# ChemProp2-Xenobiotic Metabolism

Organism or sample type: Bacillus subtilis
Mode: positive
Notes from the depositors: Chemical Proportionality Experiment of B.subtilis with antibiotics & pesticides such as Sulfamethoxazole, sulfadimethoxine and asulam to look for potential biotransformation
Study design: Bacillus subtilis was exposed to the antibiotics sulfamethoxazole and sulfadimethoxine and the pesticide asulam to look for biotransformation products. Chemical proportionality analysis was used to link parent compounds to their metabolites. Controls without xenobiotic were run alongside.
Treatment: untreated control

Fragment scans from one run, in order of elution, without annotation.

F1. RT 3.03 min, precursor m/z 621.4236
{74.0971, 100};
{147.1857, 8};
{183.1624, 47};
{185.1594, 12}

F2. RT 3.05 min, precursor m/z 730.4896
{74.0971, 100};
{147.1856, 14};
{183.1624, 94};
{185.1593, 19};
{292.2281, 5}

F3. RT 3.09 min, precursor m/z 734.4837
{74.0971, 100};
{147.1858, 17};
{183.1626, 52};
{184.1660, 4};
{185.1594, 42};
{220.8270, 5}

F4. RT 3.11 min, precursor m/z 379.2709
{57.0706, 11};
{74.0971, 100};
{148.0758, 62};
{261.1599, 22};
{303.3224, 5}

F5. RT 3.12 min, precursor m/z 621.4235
{74.0971, 100};
{147.1857, 11};
{183.1625, 55};
{185.1594, 14};
{218.1047, 4}

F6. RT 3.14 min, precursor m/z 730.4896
{74.0971, 100};
{147.1858, 11};
{183.1625, 73};
{185.1594, 14};
{292.2270, 4}

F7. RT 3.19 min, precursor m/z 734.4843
{74.0971, 100};
{147.1857, 16};
{183.1624, 52};
{185.1592, 47};
{294.2250, 6}

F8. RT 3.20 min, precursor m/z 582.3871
{70.0658, 100};
{74.0971, 16};
{156.1016, 5};
{221.8420, 5};
{229.1555, 14};
{281.1493, 11};
{326.2072, 19}

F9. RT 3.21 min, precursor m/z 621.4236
{74.0971, 100};
{147.1857, 10};
{183.1624, 49};
{185.1597, 12}

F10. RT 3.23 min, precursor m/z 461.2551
{57.0706, 12};
{74.0971, 100};
{243.1128, 21}

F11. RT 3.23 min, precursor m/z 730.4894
{74.0971, 100};
{147.1855, 14};
{183.1624, 88};
{185.1595, 17}

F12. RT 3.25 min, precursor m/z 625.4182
{74.0971, 100};
{78.8964, 4};
{147.1856, 13};
{183.1623, 30};
{185.1593, 46};
{202.2550, 5};
{334.2498, 5};
{391.1274, 5};
{405.2171, 5};
{448.7969, 6}

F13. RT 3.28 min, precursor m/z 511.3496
{57.0704, 16};
{70.0658, 100};
{74.0971, 99};
{84.9582, 4};
{182.1181, 47};
{184.1663, 6};
{210.1122, 53};
{229.1548, 12};
{279.1703, 9};
{307.1646, 14}

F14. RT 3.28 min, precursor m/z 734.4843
{74.0971, 100};
{147.1857, 13};
{183.1624, 58};
{184.1668, 4};
{185.1592, 53};
{294.2250, 5}

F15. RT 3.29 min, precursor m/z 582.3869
{70.0658, 100};
{74.0971, 16};
{218.8112, 6};
{218.8381, 8};
{229.1547, 14};
{281.1513, 11};
{326.2082, 17}

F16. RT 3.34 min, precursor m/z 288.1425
{161.0710, 33};
{184.0758, 37};
{185.0792, 100}

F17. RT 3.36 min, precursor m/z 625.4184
{70.0659, 5};
{74.0971, 100};
{147.1855, 8};
{183.1619, 20};
{185.1593, 30};
{229.1567, 5}

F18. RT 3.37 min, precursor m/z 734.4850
{74.0971, 100};
{147.1860, 13};
{183.1622, 44};
{185.1593, 44}

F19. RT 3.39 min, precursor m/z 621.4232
{74.0971, 100};
{147.1857, 11};
{183.1624, 45};
{185.1591, 11}

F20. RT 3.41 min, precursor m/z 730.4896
{74.0971, 100};
{147.1858, 13};
{183.1625, 88};
{185.1595, 19}

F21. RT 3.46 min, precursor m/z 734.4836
{74.0971, 100};
{147.1855, 11};
{183.1626, 58};
{184.1642, 4};
{185.1592, 48};
{217.9442, 12};
{217.9711, 12};
{303.3333, 4}

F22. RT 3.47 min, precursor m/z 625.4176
{74.0971, 100};
{183.1629, 27};
{185.1594, 43};
{217.1468, 5};
{303.3235, 10};
{325.9141, 5}

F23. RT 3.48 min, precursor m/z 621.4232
{74.0971, 100};
{147.1860, 11};
{183.1625, 49};
{185.1593, 13}

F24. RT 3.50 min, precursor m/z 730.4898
{74.0971, 93};
{147.1858, 16};
{183.1625, 100};
{185.1594, 19};
{292.2300, 6}

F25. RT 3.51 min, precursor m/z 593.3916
{64.7296, 4};
{67.2112, 4};
{74.0970, 36};
{90.5606, 4};
{108.3588, 5};
{183.1623, 15};
{223.4503, 10};
{593.3872, 100}

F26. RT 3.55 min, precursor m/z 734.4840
{74.0971, 100};
{147.1855, 14};
{183.1627, 52};
{185.1597, 43};
{219.1546, 7};
{219.1804, 9}

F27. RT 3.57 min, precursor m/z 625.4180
{70.0660, 8};
{74.0971, 100};
{147.1860, 8};
{183.1619, 29};
{185.1594, 38};
{220.0540, 13};
{267.8782, 5}

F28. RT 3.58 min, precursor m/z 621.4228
{74.0971, 100};
{147.1857, 11};
{183.1624, 61};
{185.1593, 17}

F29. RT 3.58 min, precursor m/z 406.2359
{57.0706, 6};
{58.0660, 8};
{70.0658, 10};
{72.0814, 19};
{74.0971, 100};
{75.1004, 9};
{130.0650, 5};
{144.1019, 4};
{158.0831, 6};
{174.0923, 12};
{174.1280, 5};
{213.1383, 7};
{217.1342, 10};
{235.1224, 17};
{261.1609, 8};
{263.1176, 39};
{273.1597, 7};
{275.1397, 15};
{291.1109, 8};
{319.1650, 31}

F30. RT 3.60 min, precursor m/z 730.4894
{74.0971, 100};
{147.1856, 13};
{183.1625, 86};
{185.1597, 19};
{292.2277, 4}

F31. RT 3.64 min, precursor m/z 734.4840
{74.0971, 100};
{112.9938, 4};
{147.1855, 12};
{165.8091, 4};
{183.1624, 51};
{185.1591, 47};
{219.0459, 7};
{219.0722, 18};
{294.2234, 6}

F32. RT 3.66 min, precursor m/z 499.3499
{57.0706, 11};
{70.0658, 92};
{72.0814, 17};
{74.0971, 100};
{86.0971, 14};
{116.0709, 18};
{212.1647, 7};
{215.1391, 46};
{303.3452, 7};
{309.1823, 8};
{341.2250, 6}

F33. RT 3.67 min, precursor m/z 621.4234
{74.0971, 100};
{147.1857, 8};
{183.1625, 50};
{185.1594, 12}

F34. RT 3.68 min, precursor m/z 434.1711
{70.0659, 36};
{74.0972, 23};
{116.0709, 100};
{144.0446, 98};
{220.0575, 17};
{291.1116, 15};
{431.4040, 6}

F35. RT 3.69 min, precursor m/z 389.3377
{57.0707, 5};
{74.0971, 40};
{84.0811, 5};
{91.0548, 9};
{160.0755, 7};
{191.0860, 7};
{197.1658, 13};
{217.0891, 4};
{218.0725, 4};
{218.0965, 96};
{230.1177, 21};
{240.1032, 4};
{243.1711, 6};
{246.0636, 4};
{246.0915, 100}

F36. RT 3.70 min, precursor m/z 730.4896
{74.0971, 97};
{147.1856, 15};
{183.1624, 100};
{185.1594, 16}

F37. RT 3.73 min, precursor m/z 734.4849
{74.0971, 100};
{106.0242, 6};
{147.1850, 14};
{183.1626, 69};
{185.1594, 67};
{224.0005, 14};
{294.2229, 8};
{403.2871, 7}

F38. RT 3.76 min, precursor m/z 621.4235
{74.0971, 100};
{147.1860, 8};
{183.1625, 45};
{185.1595, 12}

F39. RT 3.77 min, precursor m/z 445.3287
{57.0706, 8};
{74.0971, 100};
{167.0558, 7};
{215.7601, 6};
{303.3239, 14};
{441.4802, 8}

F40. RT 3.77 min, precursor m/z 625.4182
{74.0971, 100};
{87.0715, 5};
{116.9826, 4};
{144.1099, 5};
{147.1857, 13};
{183.1622, 21};
{185.1591, 30};
{303.3345, 7}
